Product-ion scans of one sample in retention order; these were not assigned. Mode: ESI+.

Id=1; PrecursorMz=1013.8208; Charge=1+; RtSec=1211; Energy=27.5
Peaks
91.949|100
91.955|51
135.003|59
156.143|28
159.917|27
238.764|30
267.002|30
289.843|32
376.061|31
394.164|35
466.878|34
495.736|38
630.007|28
880.595|31
929.751|63
END

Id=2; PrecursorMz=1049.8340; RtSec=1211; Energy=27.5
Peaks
86.097|7
184.074|100
END

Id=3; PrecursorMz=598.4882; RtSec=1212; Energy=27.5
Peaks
50.056|17
54.085|15
81.070|32
85.012|17
89.943|19
91.950|100
140.874|19
307.136|20
END

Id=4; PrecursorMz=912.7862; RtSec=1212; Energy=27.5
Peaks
91.949|100
451.269|32
461.471|33
471.921|36
536.735|36
553.877|36
909.985|33
END

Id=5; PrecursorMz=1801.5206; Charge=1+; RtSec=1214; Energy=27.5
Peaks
131.086|12
133.102|21
135.117|13
143.085|7
145.101|8
147.117|11
149.132|10
161.133|11
171.117|12
175.148|11
185.133|8
189.164|9
203.180|41
263.238|14
265.253|10
269.227|29
287.237|19
313.276|20
337.275|39
339.290|26
575.505|93
576.508|28
599.503|17
601.521|100
602.524|31
623.504|31
624.513|11
625.524|22
END

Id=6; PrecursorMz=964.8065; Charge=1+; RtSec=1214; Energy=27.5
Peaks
91.954|100
207.970|36
347.137|35
901.020|33
940.937|33
961.840|32
END

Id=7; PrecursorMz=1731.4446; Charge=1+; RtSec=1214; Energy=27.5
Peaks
197.151|8
297.845|9
328.752|9
597.489|17
621.492|12
623.506|27
645.493|19
650.604|11
825.695|22
851.715|38
901.728|100
902.733|41
927.744|88
928.749|65
1210.977|14
END

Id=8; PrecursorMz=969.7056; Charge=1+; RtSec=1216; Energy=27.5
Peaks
91.949|19
184.074|7
331.946|7
351.323|6
377.658|5
429.082|5
597.483|11
621.489|8
645.486|12
901.728|100
END

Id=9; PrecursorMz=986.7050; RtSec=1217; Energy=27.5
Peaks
81.070|21
91.952|52
95.085|25
193.774|21
203.181|29
279.289|21
557.498|21
901.728|100
913.393|27
928.740|41
END

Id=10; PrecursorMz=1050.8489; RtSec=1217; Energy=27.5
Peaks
81.070|4
86.097|5
91.055|5
91.953|11
105.071|4
184.074|100
185.078|9
END

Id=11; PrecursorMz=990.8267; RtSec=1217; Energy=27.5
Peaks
91.948|78
91.954|100
188.935|36
332.011|35
526.341|39
644.321|38
658.292|43
END

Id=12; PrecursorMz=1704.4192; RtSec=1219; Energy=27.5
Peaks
121.101|17
123.117|12
125.285|8
133.717|10
158.693|9
168.906|9
248.619|13
264.243|16
292.358|11
549.487|18
550.494|36
573.165|17
573.491|56
574.493|54
575.504|100
576.506|87
577.516|31
601.524|50
602.527|58
603.534|23
688.223|15
837.570|16
901.722|92
END

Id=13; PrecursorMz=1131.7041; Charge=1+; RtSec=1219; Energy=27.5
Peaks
80.034|14
90.977|100
91.950|75
157.076|16
158.965|78
196.094|14
205.919|15
248.057|16
446.983|16
506.476|19
570.523|19
742.706|20
891.626|17
END

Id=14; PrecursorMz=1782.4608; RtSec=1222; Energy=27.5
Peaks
123.117|4
149.132|4
163.148|5
263.238|8
575.502|12
597.487|18
599.505|25
600.509|27
601.520|53
602.524|52
603.527|22
621.489|6
623.507|8
645.491|6
647.506|8
671.502|10
851.717|5
877.729|42
901.729|26
903.741|17
927.745|100
953.762|20
END

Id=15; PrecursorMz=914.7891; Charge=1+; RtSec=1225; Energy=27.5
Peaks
91.948|30
91.954|60
110.879|17
210.110|20
264.269|100
316.066|22
417.970|19
579.080|20
750.313|23
END

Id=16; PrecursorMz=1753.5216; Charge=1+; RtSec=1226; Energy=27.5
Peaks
121.102|10
123.117|10
133.101|5
135.117|9
137.132|5
147.117|5
149.133|8
151.148|4
161.132|6
163.149|7
175.148|5
239.238|5
245.227|7
263.238|19
265.254|8
319.265|5
337.276|7
339.291|5
573.491|6
575.505|93
576.508|26
599.505|97
600.508|33
601.521|100
602.524|36
END

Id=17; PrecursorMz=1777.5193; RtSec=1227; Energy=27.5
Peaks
133.102|6
137.133|4
161.133|4
239.238|7
263.238|7
337.277|7
365.048|4
428.263|5
547.277|5
575.505|100
577.520|11
599.506|21
601.521|8
625.520|10
649.524|14
END

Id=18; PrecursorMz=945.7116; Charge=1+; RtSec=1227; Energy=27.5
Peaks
81.070|5
91.950|24
91.956|5
575.504|8
597.489|10
621.485|11
877.729|100
END

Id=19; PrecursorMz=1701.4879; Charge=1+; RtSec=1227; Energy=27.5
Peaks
119.578|5
121.101|8
121.484|6
123.117|7
149.986|6
205.898|8
549.490|18
573.490|19
575.505|100
576.508|28
599.507|33
601.519|14
END

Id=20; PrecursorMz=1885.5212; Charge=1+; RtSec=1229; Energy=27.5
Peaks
135.582|15
162.262|17
163.110|20
176.973|16
198.557|18
215.141|21
303.975|22
344.344|21
927.746|87
927.926|26
953.768|100
954.766|37
979.771|36
980.778|33
1299.567|32
END

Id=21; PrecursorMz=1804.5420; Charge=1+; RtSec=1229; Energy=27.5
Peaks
131.086|10
135.117|15
145.101|8
147.116|7
171.119|9
175.149|8
263.239|21
265.255|16
292.399|8
337.275|11
339.292|22
421.495|8
473.253|9
532.126|9
575.505|53
576.512|38
577.522|17
599.508|43
600.513|17
601.521|100
602.527|30
603.543|24
625.524|24
627.540|37
651.535|10
771.852|10
800.732|10
1452.282|12
END

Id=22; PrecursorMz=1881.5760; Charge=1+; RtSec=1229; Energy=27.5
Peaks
133.101|68
157.372|61
183.447|69
338.276|100
370.907|82
376.166|83
444.986|81
END

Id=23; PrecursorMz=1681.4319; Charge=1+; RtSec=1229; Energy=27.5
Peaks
146.028|37
146.664|36
179.933|49
296.161|63
877.724|100
END

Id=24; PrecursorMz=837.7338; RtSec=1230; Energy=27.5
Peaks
91.953|100
95.086|38
126.871|25
137.171|22
184.075|36
301.116|32
309.212|22
489.300|21
726.738|25
END

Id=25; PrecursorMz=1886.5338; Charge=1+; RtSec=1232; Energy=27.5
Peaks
146.217|14
174.809|16
205.211|16
235.266|18
283.817|22
339.291|21
432.629|22
440.439|23
454.354|21
647.509|31
649.519|40
671.098|31
673.518|37
903.746|41
929.761|60
934.500|27
953.766|100
954.766|59
955.781|70
956.773|40
979.775|69
980.778|46
1005.793|87
1006.790|64
END

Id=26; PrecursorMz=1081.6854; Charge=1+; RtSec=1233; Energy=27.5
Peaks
90.977|100
91.949|65
91.955|31
151.043|15
158.965|82
184.075|48
185.078|18
197.862|18
210.125|17
226.952|19
248.282|17
264.264|16
439.976|19
510.003|18
533.592|20
570.910|18
790.221|19
877.739|21
END

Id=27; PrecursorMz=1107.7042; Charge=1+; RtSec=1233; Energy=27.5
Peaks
90.977|100
91.948|54
91.954|87
113.940|21
158.965|78
177.807|28
218.274|22
226.951|37
457.420|28
654.982|27
721.565|34
END

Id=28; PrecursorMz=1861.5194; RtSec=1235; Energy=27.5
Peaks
132.804|6
133.100|6
145.367|6
145.824|5
179.109|8
547.616|10
552.722|11
595.040|10
603.536|14
625.519|11
647.507|25
649.522|24
650.522|11
657.677|11
669.497|11
671.504|11
903.750|22
927.752|14
929.762|79
930.770|30
953.755|100
954.762|42
979.779|35
980.783|17
1167.095|12
1387.271|15
END

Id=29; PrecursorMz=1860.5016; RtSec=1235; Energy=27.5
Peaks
135.117|7
170.626|9
186.163|9
320.575|10
327.750|12
339.291|19
380.182|11
472.751|12
504.174|13
576.516|13
601.526|17
602.530|28
603.536|19
623.501|15
625.522|17
627.528|23
628.542|14
647.512|19
649.519|18
652.539|18
653.559|14
654.556|14
903.743|20
929.755|66
953.755|100
979.777|26
1652.209|17
1824.779|16
END

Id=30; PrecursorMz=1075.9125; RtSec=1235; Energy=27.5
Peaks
86.097|8
91.951|38
117.888|7
137.968|7
184.074|100
194.248|7
197.833|8
251.752|7
322.957|8
329.914|8
961.698|8
END

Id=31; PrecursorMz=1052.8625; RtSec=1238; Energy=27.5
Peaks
86.097|7
125.000|5
184.074|100
185.078|8
END

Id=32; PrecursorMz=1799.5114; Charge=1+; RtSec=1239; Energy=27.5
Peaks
264.230|28
265.937|26
285.331|27
408.420|30
556.860|37
681.574|32
921.737|39
929.763|100
END

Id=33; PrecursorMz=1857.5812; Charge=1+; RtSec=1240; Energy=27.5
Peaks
145.101|40
154.892|34
202.679|43
264.935|51
300.940|48
339.291|54
489.180|53
513.886|51
575.511|65
603.538|100
629.557|67
651.544|70
1041.416|62
1786.962|79
END

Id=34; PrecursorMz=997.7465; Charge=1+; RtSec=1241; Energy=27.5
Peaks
91.953|34
103.951|8
125.901|10
131.140|8
311.207|9
469.398|8
643.618|10
647.494|14
929.759|100
END

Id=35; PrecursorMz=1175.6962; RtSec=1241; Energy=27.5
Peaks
81.117|17
90.977|43
91.953|100
158.965|52
226.953|76
463.849|18
738.420|22
END

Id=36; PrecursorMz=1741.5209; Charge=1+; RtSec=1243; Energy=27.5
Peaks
603.539|6
625.515|11
645.490|5
647.502|11
649.515|4
834.756|12
835.761|5
929.760|100
930.763|69
END

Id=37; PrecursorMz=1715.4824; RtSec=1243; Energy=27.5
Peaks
121.101|5
123.117|4
135.117|8
247.243|4
263.238|6
265.253|11
266.258|6
339.291|7
523.476|12
524.478|12
570.550|30
571.552|34
572.555|12
577.523|5
599.504|6
601.521|59
602.525|76
603.532|53
604.539|39
605.540|11
621.488|4
647.506|10
834.759|20
903.744|100
904.745|4
END

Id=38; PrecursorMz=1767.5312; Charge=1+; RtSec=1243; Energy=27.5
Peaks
625.522|6
651.544|5
673.521|11
834.760|9
906.771|6
907.773|9
955.776|100
956.788|8
END

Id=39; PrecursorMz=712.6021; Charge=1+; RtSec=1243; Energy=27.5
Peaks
91.950|100
103.004|46
177.024|49
246.060|48
363.248|61
439.904|56
462.950|56
END

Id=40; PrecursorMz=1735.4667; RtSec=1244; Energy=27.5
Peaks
121.101|12
123.117|9
135.117|12
149.133|8
239.237|15
263.239|15
264.241|9
265.253|14
266.256|10
551.502|9
575.505|51
576.509|77
577.518|100
578.522|87
579.527|43
580.530|8
599.507|10
601.519|50
602.523|84
603.532|62
604.534|26
605.542|9
877.730|20
879.739|24
903.745|27
904.755|10
929.760|12
930.770|7
END

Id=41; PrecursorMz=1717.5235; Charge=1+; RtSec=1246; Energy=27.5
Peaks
570.548|5
592.532|6
601.518|10
602.527|5
603.539|5
623.503|20
624.506|9
625.518|8
834.759|28
835.761|15
905.759|100
906.763|58
END

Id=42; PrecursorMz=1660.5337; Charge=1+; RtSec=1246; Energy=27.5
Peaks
135.117|5
137.133|4
225.223|5
239.237|6
272.297|6
313.273|4
523.473|32
549.490|16
551.507|40
569.543|5
570.550|77
575.415|6
575.505|100
576.507|5
577.521|13
END

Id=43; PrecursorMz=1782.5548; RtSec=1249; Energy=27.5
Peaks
123.117|11
133.101|7
135.117|12
147.117|7
149.133|6
171.117|7
203.180|11
239.237|8
247.243|8
265.254|14
269.227|6
295.243|6
339.293|11
527.364|6
551.511|9
575.504|41
576.512|17
577.519|100
578.526|45
601.521|50
602.526|13
603.536|53
604.548|14
625.528|10
651.541|17
1013.650|7
1148.497|7
1370.097|9
END

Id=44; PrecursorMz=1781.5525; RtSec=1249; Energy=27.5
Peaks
123.117|8
133.101|6
133.436|4
135.117|8
154.150|4
191.754|5
203.180|11
263.241|6
265.252|12
312.604|7
366.087|7
382.409|7
514.709|9
575.506|25
577.520|100
601.516|39
603.536|47
623.507|10
625.522|22
651.540|18
687.191|8
1352.770|9
END

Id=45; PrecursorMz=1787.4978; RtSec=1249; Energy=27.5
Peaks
577.522|10
578.523|7
597.482|5
599.507|10
600.514|5
601.519|14
602.522|20
603.532|20
604.539|14
605.549|5
623.508|7
625.520|7
628.540|5
629.550|5
645.492|5
647.507|7
673.522|10
879.742|26
880.741|12
903.748|4
904.740|4
905.761|10
929.761|100
930.765|52
955.767|8
956.781|6
END

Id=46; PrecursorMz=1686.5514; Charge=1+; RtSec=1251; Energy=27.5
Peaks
121.101|7
123.117|6
135.117|7
137.133|8
225.221|6
239.239|10
263.238|9
264.201|5
264.238|5
265.255|11
272.297|9
339.293|7
519.998|8
523.474|35
524.478|13
570.549|100
571.551|38
575.505|88
576.506|42
577.520|85
578.526|31
601.521|82
602.525|44
854.734|8
900.641|8
1509.207|7
END

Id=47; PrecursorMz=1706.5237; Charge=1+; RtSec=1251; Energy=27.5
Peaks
123.117|6
239.239|8
263.239|7
265.254|5
551.505|29
552.510|11
575.505|100
576.509|37
577.520|42
578.525|18
601.521|40
602.525|22
END

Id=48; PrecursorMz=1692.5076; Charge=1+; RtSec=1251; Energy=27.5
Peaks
575.504|5
577.523|8
592.535|9
593.540|4
597.490|11
598.496|4
599.503|4
601.520|4
623.504|10
624.505|6
834.758|35
835.760|26
879.743|100
880.746|79
1364.877|5
END

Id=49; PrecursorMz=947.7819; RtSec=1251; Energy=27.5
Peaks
91.951|13
575.498|7
577.512|5
597.487|13
599.502|9
601.518|7
623.503|16
879.744|100
END

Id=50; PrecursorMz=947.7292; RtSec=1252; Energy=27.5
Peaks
91.952|27
575.501|7
577.517|4
597.488|7
599.501|10
601.517|6
623.501|9
879.743|100
END

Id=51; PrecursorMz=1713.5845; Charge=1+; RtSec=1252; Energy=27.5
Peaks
164.913|10
200.623|13
473.682|13
523.480|21
570.551|46
571.556|17
575.505|27
576.509|21
579.430|15
597.492|24
598.494|22
599.504|21
600.512|27
601.524|87
602.525|39
603.538|87
604.543|19
727.021|14
853.728|29
854.730|69
855.737|63
856.738|19
879.748|42
880.746|100
881.756|85
882.757|23
END

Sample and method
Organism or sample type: Mus musculus
MS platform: Thermo Q Exactive Orbitrap
Treatment: vehicle
Material: blood plasma
Medium: high-fat diet
Sample: diet: HFD; chromatography: Reversed phase; Thermo Acclaim C30 (150 x 2.1mm,3um); sample source: Plasma
Dataset: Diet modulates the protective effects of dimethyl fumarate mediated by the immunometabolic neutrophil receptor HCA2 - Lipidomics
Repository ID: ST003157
